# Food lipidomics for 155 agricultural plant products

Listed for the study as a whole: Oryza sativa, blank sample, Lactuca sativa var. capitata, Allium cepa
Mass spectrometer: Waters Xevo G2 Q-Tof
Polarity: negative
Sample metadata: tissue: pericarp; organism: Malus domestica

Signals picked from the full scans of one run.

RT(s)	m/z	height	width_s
402	148.051	1.6e2	1
403	195.812	5.0e2	1
403	107.024	1.6e2	3
403	1057.784	1.3e2	2
403	288.754	2.0e2	3
403	1030.778	2.4e2	1
404	197.805	4.5e2	3
404	863.798	2.9e2	2
404	896.777	1.8e2	3
404	865.762	5.8e2	5
404	159.981	4.8e2	1
404	320.716	4.7e2	3
404	484.465	2.4e2	2
404	1446.953	3.5e2	5
405	219.847	5.5e2	2
405	721.622	3.7e2	2
405	1447.962	2.2e2	4
405	696.465	1.4e2	3
405	101.934	2.4e2	6
406	1445.950	5.0e2	3
406	134.034	1.8e2	3
406	895.787	2.9e2	3
406	130.038	1.6e2	3
406	115.007	2.2e2	3
406	121.040	2.1e2	4
407	137.011	3.4e2	2
407	695.462	3.4e2	3
407	144.877	1.7e2	3
407	835.759	1.3e2	3
407	195.808	5.8e2	2
407	1030.759	3.9e2	5
408	195.811	5.1e2	4
408	199.806	4.5e2	3
408	1003.735	3.0e2	3
408	159.976	2.9e2	2
408	835.736	2.4e2	3
408	146.965	1.6e2	3
408	1014.774	4.0e2	2
408	119.025	1.1e2	2
408	451.447	3.4e2	3
